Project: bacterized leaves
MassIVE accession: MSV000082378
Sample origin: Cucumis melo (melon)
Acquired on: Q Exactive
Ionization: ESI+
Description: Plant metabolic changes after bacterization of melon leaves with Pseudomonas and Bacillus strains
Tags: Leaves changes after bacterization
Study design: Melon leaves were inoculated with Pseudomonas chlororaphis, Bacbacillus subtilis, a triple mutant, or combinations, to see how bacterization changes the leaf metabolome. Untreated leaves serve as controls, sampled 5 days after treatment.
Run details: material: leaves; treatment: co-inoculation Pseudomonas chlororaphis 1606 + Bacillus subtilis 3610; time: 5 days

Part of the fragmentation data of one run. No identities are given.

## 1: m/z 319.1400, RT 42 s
- pk 85.029 6
- pk 85.040 11
- pk 139.087 16
- pk 157.097 100
- pk 319.136 97

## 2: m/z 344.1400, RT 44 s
- pk 85.029 2
- pk 121.029 100
- pk 151.039 3
- pk 164.071 1
- pk 165.055 22
- pk 165.112 3
- pk 182.081 74

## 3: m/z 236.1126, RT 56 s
- pk 106.097 2
- pk 132.081 2
- pk 159.065 100
- pk 176.070 2
- pk 190.123 14
- pk 218.118 3

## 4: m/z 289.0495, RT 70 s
- pk 84.960 5
- pk 174.023 6
- pk 192.033 12
- pk 215.050 9
- pk 217.065 6
- pk 220.027 3
- pk 235.076 3
- pk 243.044 7
- pk 261.055 100
- pk 279.065 31

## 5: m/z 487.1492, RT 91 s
- pk 98.976 6
- pk 219.018 14
- pk 237.028 13
- pk 261.080 11
- pk 279.091 26
- pk 297.101 25
- pk 303.090 7
- pk 321.101 8
- pk 441.144 100
- pk 487.150 8

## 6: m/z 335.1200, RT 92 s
- pk 215.118 9
- pk 226.087 6
- pk 229.097 9
- pk 243.113 42
- pk 245.093 9
- pk 257.093 9
- pk 271.108 100
- pk 287.103 8
- pk 299.102 18
- pk 317.115 11

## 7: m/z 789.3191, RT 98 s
- pk 204.064 6
- pk 206.043 17
- pk 208.059 6
- pk 221.066 11
- pk 222.074 5
- pk 234.074 6
- pk 373.139 5
- pk 391.148 100
- pk 403.147 5
- pk 421.159 73

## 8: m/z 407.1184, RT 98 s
- pk 88.982 4
- pk 188.837 5
- pk 238.039 42
- pk 250.068 7
- pk 256.050 15
- pk 291.151 5
- pk 389.101 42
- pk 405.375 4
- pk 407.121 100

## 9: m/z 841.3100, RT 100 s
- pk 228.025 97
- pk 242.040 17
- pk 243.049 17
- pk 244.055 8
- pk 363.094 17
- pk 383.119 20
- pk 393.104 6
- pk 421.158 31
- pk 425.130 64
- pk 443.141 100

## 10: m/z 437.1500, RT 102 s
- pk 134.021 12
- pk 148.037 7
- pk 180.064 4
- pk 192.064 22
- pk 208.058 100
- pk 222.074 4
- pk 240.085 3
- pk 268.050 12
- pk 286.061 4
- pk 419.113 14

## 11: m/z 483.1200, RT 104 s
- pk 130.141 6
- pk 130.913 6
- pk 163.040 7
- pk 256.048 7
- pk 268.050 41
- pk 419.113 100
- pk 437.120 51

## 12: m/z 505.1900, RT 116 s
- pk 136.138 7
- pk 160.056 7
- pk 163.039 100
- pk 181.054 46
- pk 213.067 30
- pk 241.060 9
- pk 287.111 62
- pk 313.920 7
- pk 343.131 25
- pk 478.667 7

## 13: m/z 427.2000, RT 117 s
- pk 150.078 12
- pk 245.064 10
- pk 265.105 2
- pk 265.145 1
- pk 295.116 1
- pk 306.156 1
- pk 369.154 5
- pk 393.170 1
- pk 409.185 8
- pk 427.195 100

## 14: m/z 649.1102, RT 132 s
- pk 385.023 69
- pk 397.022 5
- pk 403.034 100
- pk 409.022 6
- pk 415.035 19
- pk 421.043 7
- pk 445.046 6
- pk 529.064 7
- pk 557.937 5
- pk 649.112 34

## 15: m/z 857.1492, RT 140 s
- pk 385.024 62
- pk 403.034 100
- pk 409.024 29
- pk 415.035 20
- pk 421.043 6
- pk 427.034 23
- pk 433.047 7
- pk 487.053 6
- pk 709.101 8
- pk 811.138 28

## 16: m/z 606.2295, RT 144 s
- pk 106.937 1
- pk 189.822 2
- pk 250.069 100
- pk 264.085 11
- pk 455.530 2
- pk 458.166 21

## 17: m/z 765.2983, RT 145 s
- pk 148.037 1
- pk 179.056 10
- pk 208.059 2
- pk 228.064 18
- pk 234.074 100
- pk 322.093 2
- pk 365.113 3
- pk 391.149 11
- pk 733.260 2
- pk 765.292 4

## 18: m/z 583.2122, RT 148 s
- pk 136.076 19
- pk 138.092 19
- pk 166.087 100
- pk 287.103 53
- pk 289.118 10
- pk 305.113 63
- pk 315.098 13
- pk 329.114 26
- pk 357.109 97
- pk 389.135 32

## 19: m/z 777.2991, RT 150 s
- pk 162.053 1
- pk 179.056 11
- pk 180.063 1
- pk 230.043 4
- pk 234.074 100
- pk 248.090 1
- pk 377.114 2
- pk 389.135 2
- pk 391.148 13
- pk 777.293 4

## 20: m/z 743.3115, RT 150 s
- pk 138.055 31
- pk 152.070 11
- pk 182.082 100
- pk 194.082 47
- pk 200.092 12
- pk 212.092 39
- pk 301.118 18
- pk 311.102 22
- pk 319.129 17
- pk 343.131 13

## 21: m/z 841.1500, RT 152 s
- pk 270.038 15
- pk 334.090 23
- pk 369.029 69
- pk 381.030 14
- pk 387.039 100
- pk 393.029 30
- pk 399.040 23
- pk 405.049 8
- pk 411.039 21
- pk 795.149 24

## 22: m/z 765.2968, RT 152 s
- pk 150.061 3
- pk 179.056 7
- pk 228.063 28
- pk 234.074 100
- pk 243.868 3
- pk 244.848 4
- pk 391.150 14
- pk 454.913 4
- pk 536.837 3
- pk 698.845 3

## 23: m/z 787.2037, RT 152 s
- pk 145.029 20
- pk 163.039 100
- pk 177.055 68
- pk 299.055 19
- pk 313.071 34
- pk 329.066 33
- pk 343.082 49
- pk 353.066 16
- pk 367.081 23
- pk 445.112 12

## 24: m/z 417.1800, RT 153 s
- pk 77.945 8
- pk 169.122 14
- pk 209.154 10
- pk 210.157 31
- pk 227.053 10
- pk 229.780 8
- pk 331.173 9
- pk 373.184 100

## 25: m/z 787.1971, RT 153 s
- pk 145.029 21
- pk 163.039 46
- pk 177.055 100
- pk 299.054 24
- pk 313.071 16
- pk 329.065 40
- pk 343.081 25
- pk 353.065 16
- pk 367.083 14
- pk 449.108 14

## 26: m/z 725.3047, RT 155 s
- pk 152.071 20
- pk 166.087 15
- pk 172.040 12
- pk 182.081 29
- pk 194.081 100
- pk 204.066 94
- pk 212.092 90
- pk 301.118 13
- pk 325.119 13
- pk 357.145 12

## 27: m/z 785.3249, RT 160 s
- pk 226.108 100
- pk 303.134 28
- pk 315.134 10
- pk 319.129 18
- pk 331.129 12
- pk 332.137 19
- pk 333.145 23
- pk 339.098 11
- pk 349.140 17
- pk 371.125 21

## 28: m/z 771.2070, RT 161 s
- pk 145.029 23
- pk 177.055 100
- pk 182.082 11
- pk 194.082 14
- pk 212.092 11
- pk 283.060 21
- pk 313.071 35
- pk 337.071 16
- pk 367.082 8
- pk 433.114 8

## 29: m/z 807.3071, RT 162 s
- pk 179.056 100
- pk 180.063 5
- pk 193.869 5
- pk 226.109 5
- pk 248.090 46
- pk 394.113 6
- pk 405.163 6
- pk 537.987 4
- pk 648.909 4
- pk 807.299 15

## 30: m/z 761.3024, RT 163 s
- pk 148.037 8
- pk 162.053 2
- pk 179.056 100
- pk 180.063 14
- pk 222.074 3
- pk 248.090 76
- pk 379.127 7
- pk 380.135 16
- pk 405.164 10
- pk 761.303 19

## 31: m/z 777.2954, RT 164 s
- pk 179.056 10
- pk 208.058 3
- pk 234.074 100
- pk 248.090 3
- pk 329.066 7
- pk 353.068 3
- pk 389.132 36
- pk 391.150 5
- pk 745.270 10
- pk 777.295 12

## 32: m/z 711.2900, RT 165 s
- pk 152.071 14
- pk 182.082 31
- pk 194.081 100
- pk 212.092 71
- pk 301.119 26
- pk 311.103 14
- pk 319.130 29
- pk 320.133 20
- pk 373.141 16
- pk 399.156 14

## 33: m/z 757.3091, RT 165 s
- pk 147.045 42
- pk 163.039 100
- pk 182.082 69
- pk 184.074 13
- pk 212.092 12
- pk 283.061 12
- pk 299.055 12
- pk 313.070 42
- pk 329.067 27
- pk 337.070 9

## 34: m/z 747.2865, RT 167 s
- pk 179.055 32
- pk 234.074 100
- pk 317.089 9
- pk 358.010 6
- pk 361.080 98
- pk 380.139 7
- pk 393.106 16
- pk 527.165 6
- pk 715.258 21
- pk 747.285 64

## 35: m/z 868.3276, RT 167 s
- pk 136.076 8
- pk 164.071 11
- pk 430.135 6
- pk 492.178 7
- pk 502.162 12
- pk 531.165 6
- pk 563.191 100
- pk 564.199 35
- pk 578.178 15
- pk 656.211 8

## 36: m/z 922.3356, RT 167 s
- pk 179.056 24
- pk 495.140 21
- pk 510.164 21
- pk 554.153 72
- pk 558.187 21
- pk 560.204 20
- pk 586.181 100
- pk 618.209 61
- pk 717.274 33
- pk 774.275 87

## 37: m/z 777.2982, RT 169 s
- pk 332.076 21
- pk 347.101 33
- pk 390.082 12
- pk 391.091 100
- pk 423.117 42
- pk 556.169 12
- pk 588.196 46
- pk 620.219 16
- pk 745.271 11
- pk 777.298 42

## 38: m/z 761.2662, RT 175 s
- pk 332.076 19
- pk 346.093 20
- pk 347.101 20
- pk 363.096 20
- pk 390.083 42
- pk 391.091 54
- pk 421.100 19
- pk 422.109 56
- pk 423.117 51
- pk 578.176 100

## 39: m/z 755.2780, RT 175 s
- pk 136.076 16
- pk 315.098 19
- pk 341.115 22
- pk 368.101 53
- pk 369.109 100
- pk 371.123 20
- pk 387.121 20
- pk 400.128 14
- pk 401.135 33
- pk 566.214 64

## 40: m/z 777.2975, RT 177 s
- pk 332.077 18
- pk 347.101 26
- pk 369.107 9
- pk 391.091 100
- pk 423.117 42
- pk 556.169 7
- pk 588.196 30
- pk 589.204 6
- pk 745.268 8
- pk 777.299 40

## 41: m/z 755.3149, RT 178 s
- pk 315.097 30
- pk 347.123 13
- pk 368.101 28
- pk 369.109 70
- pk 387.120 13
- pk 400.127 15
- pk 401.135 32
- pk 534.188 12
- pk 566.215 100
- pk 598.219 10

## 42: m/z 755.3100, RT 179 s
- pk 173.096 8
- pk 315.097 27
- pk 341.113 7
- pk 347.124 14
- pk 368.099 23
- pk 369.109 64
- pk 387.117 11
- pk 401.136 35
- pk 566.216 100
- pk 598.202 51

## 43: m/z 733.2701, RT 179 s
- pk 179.056 84
- pk 272.090 12
- pk 273.097 10
- pk 274.106 9
- pk 300.085 10
- pk 369.139 9
- pk 379.092 40
- pk 429.164 100
- pk 566.174 11
- pk 733.269 77

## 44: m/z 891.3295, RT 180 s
- pk 349.117 1
- pk 361.080 9
- pk 365.112 4
- pk 375.095 5
- pk 393.106 71
- pk 397.136 5
- pk 407.122 2
- pk 411.118 3
- pk 425.133 100
- pk 457.159 56

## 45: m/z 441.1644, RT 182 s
- pk 377.111 18
- pk 379.127 4
- pk 381.143 2
- pk 409.139 100
- pk 441.165 16

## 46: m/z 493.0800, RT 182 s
- pk 160.998 6
- pk 179.008 15
- pk 196.974 16
- pk 243.084 12
- pk 255.016 39
- pk 261.095 12
- pk 272.983 21
- pk 341.061 6
- pk 417.070 31
- pk 493.078 100

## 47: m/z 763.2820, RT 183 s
- pk 288.084 64
- pk 302.099 100
- pk 365.112 52
- pk 441.128 49
- pk 459.175 55
- pk 498.163 69
- pk 548.201 76
- pk 592.192 57
- pk 607.214 52
- pk 763.281 72

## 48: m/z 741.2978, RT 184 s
- pk 147.044 11
- pk 280.118 32
- pk 287.103 9
- pk 305.113 12
- pk 306.098 25
- pk 417.130 38
- pk 540.230 39
- pk 552.200 9
- pk 566.214 32
- pk 584.225 100

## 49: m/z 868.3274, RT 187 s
- pk 136.076 6
- pk 164.071 17
- pk 430.135 7
- pk 460.142 6
- pk 492.179 8
- pk 502.161 11
- pk 531.164 6
- pk 563.191 100
- pk 564.199 32
- pk 578.179 21

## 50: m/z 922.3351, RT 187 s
- pk 510.166 27
- pk 514.158 12
- pk 526.162 10
- pk 554.156 67
- pk 558.190 10
- pk 560.198 11
- pk 586.180 100
- pk 618.205 63
- pk 717.272 31
- pk 774.274 72

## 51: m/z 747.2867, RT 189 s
- pk 179.056 33
- pk 272.089 14
- pk 273.096 11
- pk 299.076 12
- pk 300.085 14
- pk 378.082 14
- pk 429.164 100
- pk 566.175 86
- pk 715.256 11
- pk 747.286 93

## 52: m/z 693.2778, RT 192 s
- pk 136.076 16
- pk 218.082 61
- pk 236.092 20
- pk 250.108 100
- pk 287.103 38
- pk 305.113 49
- pk 339.135 28
- pk 371.162 18
- pk 504.175 28
- pk 536.205 25

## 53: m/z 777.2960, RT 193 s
- pk 302.101 37
- pk 314.064 21
- pk 329.087 47
- pk 425.096 100
- pk 459.176 20
- pk 574.180 18
- pk 596.188 36
- pk 606.208 71
- pk 621.229 40
- pk 777.292 61

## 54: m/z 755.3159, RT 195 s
- pk 136.076 11
- pk 280.119 18
- pk 287.103 28
- pk 305.113 29
- pk 306.097 23
- pk 385.104 22
- pk 417.130 100
- pk 432.152 13
- pk 566.214 42
- pk 598.241 90

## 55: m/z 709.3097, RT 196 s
- pk 152.071 21
- pk 166.086 7
- pk 182.082 18
- pk 194.081 100
- pk 204.066 28
- pk 212.092 81
- pk 301.118 11
- pk 309.123 6
- pk 319.129 9
- pk 333.145 8

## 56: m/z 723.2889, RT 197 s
- pk 248.092 7
- pk 278.066 4
- pk 280.118 7
- pk 287.102 4
- pk 301.119 4
- pk 306.097 14
- pk 474.172 4
- pk 502.163 5
- pk 534.188 27
- pk 566.214 100

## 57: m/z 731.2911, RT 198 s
- pk 175.039 4
- pk 179.056 6
- pk 180.063 2
- pk 194.082 1
- pk 207.066 12
- pk 234.074 100
- pk 363.133 4
- pk 364.142 4
- pk 391.149 13
- pk 731.283 2

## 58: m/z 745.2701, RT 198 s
- pk 302.100 16
- pk 314.064 28
- pk 327.094 4
- pk 329.088 28
- pk 542.156 22
- pk 574.181 100
- pk 588.198 33
- pk 589.206 17
- pk 701.239 12
- pk 745.267 53

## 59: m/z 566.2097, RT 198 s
- pk 85.029 4
- pk 145.029 4
- pk 163.039 100
- pk 177.055 11
- pk 181.048 3
- pk 306.098 4
- pk 325.094 6
- pk 470.820 3
- pk 534.186 11
- pk 566.212 22

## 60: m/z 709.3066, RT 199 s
- pk 150.092 4
- pk 152.071 26
- pk 182.081 31
- pk 194.082 100
- pk 204.066 40
- pk 212.092 95
- pk 301.118 15
- pk 309.124 7
- pk 319.129 16
- pk 333.145 7

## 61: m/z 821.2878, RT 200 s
- pk 329.089 23
- pk 344.110 56
- pk 360.106 100
- pk 474.164 23
- pk 511.170 29
- pk 574.181 24
- pk 587.187 28
- pk 606.208 32
- pk 620.221 32
- pk 777.296 53

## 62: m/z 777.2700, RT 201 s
- pk 234.074 100
- pk 261.080 30
- pk 279.091 61
- pk 297.101 36
- pk 307.085 30
- pk 441.145 32
- pk 629.262 32
- pk 673.259 48
- pk 733.275 32
- pk 733.400 38

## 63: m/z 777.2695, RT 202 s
- pk 234.074 100
- pk 261.081 38
- pk 279.090 79
- pk 297.100 49
- pk 307.086 27
- pk 441.144 60
- pk 629.264 66
- pk 673.254 75
- pk 733.271 40
- pk 733.399 88

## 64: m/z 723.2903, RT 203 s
- pk 248.092 7
- pk 278.066 4
- pk 280.118 7
- pk 301.119 4
- pk 306.097 11
- pk 456.159 3
- pk 474.168 4
- pk 502.162 6
- pk 534.188 25
- pk 566.214 100

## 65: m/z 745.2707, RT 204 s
- pk 302.100 16
- pk 314.064 25
- pk 327.096 7
- pk 329.087 30
- pk 542.154 19
- pk 557.179 6
- pk 574.181 100
- pk 588.196 37
- pk 589.204 19
- pk 745.271 50

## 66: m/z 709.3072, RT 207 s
- pk 150.092 15
- pk 152.071 5
- pk 182.081 100
- pk 194.081 24
- pk 200.092 11
- pk 204.066 11
- pk 212.092 20
- pk 301.118 7
- pk 309.124 6
- pk 323.103 6

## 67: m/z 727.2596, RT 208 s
- pk 391.090 15
- pk 421.101 14
- pk 480.154 100
- pk 495.179 19
- pk 524.143 30
- pk 539.167 86
- pk 556.169 24
- pk 570.185 66
- pk 571.193 42
- pk 727.260 91

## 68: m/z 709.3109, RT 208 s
- pk 150.092 16
- pk 152.070 9
- pk 182.081 100
- pk 194.081 35
- pk 200.092 13
- pk 204.066 20
- pk 212.092 34
- pk 301.118 8
- pk 309.123 7
- pk 478.197 6

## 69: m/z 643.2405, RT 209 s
- pk 162.055 47
- pk 257.129 18
- pk 272.116 49
- pk 273.122 15
- pk 285.123 81
- pk 303.134 100
- pk 339.098 29
- pk 385.101 15
- pk 438.204 15
- pk 599.250 81

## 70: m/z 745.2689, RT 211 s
- pk 179.056 28
- pk 329.088 26
- pk 375.097 12
- pk 391.090 14
- pk 405.105 28
- pk 562.179 59
- pk 574.180 100
- pk 588.197 38
- pk 589.204 14
- pk 745.271 68

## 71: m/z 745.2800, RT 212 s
- pk 248.089 27
- pk 314.063 23
- pk 329.088 36
- pk 562.180 28
- pk 574.180 100
- pk 588.200 28
- pk 589.200 21
- pk 597.304 66
- pk 641.292 36
- pk 701.314 66

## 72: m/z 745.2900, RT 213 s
- pk 248.090 31
- pk 329.087 17
- pk 391.091 18
- pk 405.108 16
- pk 562.182 40
- pk 574.180 62
- pk 597.305 27
- pk 641.292 17
- pk 701.315 29
- pk 745.298 100

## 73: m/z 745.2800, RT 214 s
- pk 179.055 31
- pk 248.090 56
- pk 314.063 32
- pk 329.088 31
- pk 391.090 24
- pk 562.180 41
- pk 574.179 100
- pk 588.196 27
- pk 597.305 45
- pk 701.317 41

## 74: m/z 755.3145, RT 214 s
- pk 182.081 39
- pk 194.081 100
- pk 212.092 93
- pk 295.108 51
- pk 301.118 33
- pk 319.129 29
- pk 323.103 38
- pk 325.118 46
- pk 355.129 67
- pk 357.145 58

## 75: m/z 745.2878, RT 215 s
- pk 314.063 25
- pk 329.088 31
- pk 542.153 23
- pk 542.249 15
- pk 574.182 81
- pk 588.195 15
- pk 597.305 26
- pk 641.291 18
- pk 701.314 32
- pk 745.295 100

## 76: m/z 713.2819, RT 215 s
- pk 108.089 2
- pk 173.096 3
- pk 215.107 2
- pk 377.111 9
- pk 377.921 2
- pk 510.167 12
- pk 524.179 10
- pk 542.190 100
- pk 556.206 4
- pk 713.280 47

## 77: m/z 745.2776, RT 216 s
- pk 329.087 37
- pk 363.095 32
- pk 390.082 57
- pk 391.091 71
- pk 422.109 59
- pk 423.117 40
- pk 574.180 100
- pk 578.175 87
- pk 701.313 30
- pk 745.289 93

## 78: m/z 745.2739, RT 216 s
- pk 179.055 25
- pk 314.064 28
- pk 346.093 26
- pk 390.082 44
- pk 391.090 57
- pk 422.109 48
- pk 423.119 33
- pk 574.181 93
- pk 578.174 100
- pk 597.305 31

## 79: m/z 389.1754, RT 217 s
- pk 122.096 18
- pk 136.076 12
- pk 172.040 22
- pk 204.066 100
- pk 287.102 21
- pk 305.113 30
- pk 311.106 9
- pk 311.139 12
- pk 339.133 43
- pk 357.107 17

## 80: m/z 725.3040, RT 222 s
- pk 162.055 14
- pk 233.095 10
- pk 304.118 21
- pk 343.129 13
- pk 357.145 17
- pk 359.124 14
- pk 389.171 21
- pk 536.204 100
- pk 568.228 47
- pk 569.239 56

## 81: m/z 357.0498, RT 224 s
- pk 90.977 4
- pk 91.058 100
- pk 206.044 4
- pk 220.062 3
- pk 220.935 5
- pk 293.994 3
- pk 324.987 14
- pk 341.019 4
- pk 342.997 34

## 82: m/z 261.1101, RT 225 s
- pk 219.101 9
- pk 243.102 64
- pk 261.110 100

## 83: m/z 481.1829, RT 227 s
- pk 176.071 20
- pk 234.076 7
- pk 234.113 20
- pk 250.072 22
- pk 265.094 14
- pk 266.103 8
- pk 280.118 100
- pk 329.113 7
- pk 371.124 7
- pk 431.146 8

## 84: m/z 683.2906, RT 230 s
- pk 213.110 31
- pk 329.157 10
- pk 347.168 12
- pk 465.212 25
- pk 479.226 15
- pk 480.231 37
- pk 535.288 49
- pk 579.279 40
- pk 639.298 68
- pk 683.289 100

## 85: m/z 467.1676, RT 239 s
- pk 220.097 10
- pk 255.078 17
- pk 257.092 12
- pk 273.087 11
- pk 283.071 13
- pk 315.097 100
- pk 316.105 10
- pk 343.094 35
- pk 375.118 11
- pk 403.115 31

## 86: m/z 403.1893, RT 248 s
- pk 148.076 8
- pk 172.040 24
- pk 204.066 100
- pk 255.113 7
- pk 283.108 6
- pk 311.102 6
- pk 311.139 17
- pk 339.135 52
- pk 371.121 6
- pk 371.163 5

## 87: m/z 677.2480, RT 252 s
- pk 203.764 4
- pk 470.161 28
- pk 502.182 42
- pk 515.154 5
- pk 530.179 9
- pk 589.225 6
- pk 616.216 9
- pk 634.228 24
- pk 635.234 28
- pk 677.248 100

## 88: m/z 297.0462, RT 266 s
- pk 84.960 5
- pk 176.938 5
- pk 204.934 7
- pk 223.087 3
- pk 232.928 50
- pk 250.939 26
- pk 283.030 42
- pk 285.012 4
- pk 285.046 17
- pk 297.046 100

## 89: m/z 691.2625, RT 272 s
- pk 277.153 2
- pk 352.894 2
- pk 513.179 13
- pk 523.160 3
- pk 555.188 2
- pk 600.214 3
- pk 659.240 3
- pk 660.243 10
- pk 673.257 4
- pk 691.263 100

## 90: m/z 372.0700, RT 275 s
- pk 98.984 100
- pk 174.992 33
- pk 176.990 1
- pk 251.000 18
- pk 327.007 5

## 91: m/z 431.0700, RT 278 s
- pk 91.058 84
- pk 93.037 2
- pk 114.073 2
- pk 326.968 4
- pk 344.977 100
- pk 367.992 1
- pk 415.037 16

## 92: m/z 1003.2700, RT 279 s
- pk 400.698 4
- pk 497.184 15
- pk 586.899 4
- pk 603.218 5
- pk 643.239 15
- pk 644.246 15
- pk 675.268 100
- pk 677.273 30
- pk 738.674 4
- pk 832.091 5

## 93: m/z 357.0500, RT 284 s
- pk 90.977 5
- pk 91.058 100
- pk 220.934 2
- pk 324.986 12
- pk 342.998 29
- pk 343.038 2

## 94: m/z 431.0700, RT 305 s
- pk 91.057 84
- pk 93.037 3
- pk 98.984 1
- pk 114.074 3
- pk 167.057 2
- pk 169.026 1
- pk 326.967 4
- pk 344.977 100
- pk 399.005 2
- pk 415.036 20

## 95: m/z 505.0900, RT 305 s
- pk 91.058 42
- pk 126.120 1
- pk 149.045 10
- pk 167.056 32
- pk 196.864 1
- pk 218.844 1
- pk 400.984 10
- pk 402.965 15
- pk 418.996 100
- pk 489.058 2

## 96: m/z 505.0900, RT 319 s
- pk 91.058 43
- pk 93.037 1
- pk 114.073 1
- pk 149.045 12
- pk 167.056 35
- pk 344.978 3
- pk 400.985 11
- pk 402.965 16
- pk 418.996 100
- pk 489.058 3

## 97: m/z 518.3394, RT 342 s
- pk 177.091 20
- pk 223.097 12
- pk 237.113 12
- pk 241.071 14
- pk 263.047 17
- pk 283.118 16
- pk 319.110 45
- pk 375.173 100
- pk 431.235 51
- pk 487.299 34

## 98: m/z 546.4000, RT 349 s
- pk 95.086 3
- pk 139.075 29
- pk 163.075 3
- pk 165.091 3
- pk 167.071 27
- pk 185.081 100
- pk 209.082 4
- pk 227.092 10
- pk 245.101 5
- pk 255.087 4

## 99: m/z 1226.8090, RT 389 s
- pk 111.044 3
- pk 163.112 7
- pk 181.050 13
- pk 191.107 6
- pk 209.117 40
- pk 219.103 3
- pk 219.174 32
- pk 237.112 100
- pk 265.179 5
- pk 293.175 60

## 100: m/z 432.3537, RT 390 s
- pk 85.101 10
- pk 151.075 23
- pk 165.091 14
- pk 166.063 29
- pk 166.094 12
- pk 167.071 100
- pk 168.074 42
- pk 207.102 14
- pk 208.106 10
- pk 432.353 53

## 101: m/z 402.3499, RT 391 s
- pk 83.086 4
- pk 136.052 19
- pk 137.060 44
- pk 138.068 28
- pk 149.060 3
- pk 150.068 11
- pk 163.076 7
- pk 177.091 62
- pk 191.107 4
- pk 402.350 100

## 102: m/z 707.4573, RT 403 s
- pk 95.086 9
- pk 134.982 95
- pk 225.782 5
- pk 344.368 5
- pk 573.490 20
- pk 578.520 21
- pk 595.471 100
- pk 707.466 42

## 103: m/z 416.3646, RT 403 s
- pk 123.081 3
- pk 150.068 19
- pk 151.076 100
- pk 152.081 11
- pk 164.084 5
- pk 177.091 8
- pk 178.095 4
- pk 191.107 28
- pk 205.123 4
- pk 416.365 93

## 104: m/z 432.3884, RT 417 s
- pk 136.089 3
- pk 137.092 1
- pk 164.083 17
- pk 165.091 46
- pk 166.095 38
- pk 167.097 18
- pk 205.123 3
- pk 206.126 7
- pk 207.129 2
- pk 432.388 100

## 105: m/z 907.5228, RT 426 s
- pk 441.193 2
- pk 467.172 3
- pk 495.166 9
- pk 496.170 11
- pk 541.208 12
- pk 569.204 100
- pk 597.197 18
- pk 628.222 16
- pk 629.221 34
- pk 847.500 2

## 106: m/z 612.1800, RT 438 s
- pk 91.057 62
- pk 167.056 22
- pk 239.095 32
- pk 285.008 36
- pk 287.007 29
- pk 299.062 28
- pk 301.061 27
- pk 355.070 56
- pk 356.071 32
- pk 357.068 100

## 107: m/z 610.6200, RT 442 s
- pk 131.872 2
- pk 218.765 2
- pk 281.296 33
- pk 282.279 100
- pk 299.306 17
- pk 309.326 26
- pk 310.310 94
- pk 310.346 3
- pk 327.338 18
- pk 565.567 39

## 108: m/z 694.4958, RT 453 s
- pk 158.196 2
- pk 327.078 17
- pk 383.141 45
- pk 439.203 68
- pk 495.266 100
- pk 551.329 53
- pk 574.272 1
- pk 607.301 2
- pk 607.392 53
- pk 663.454 30
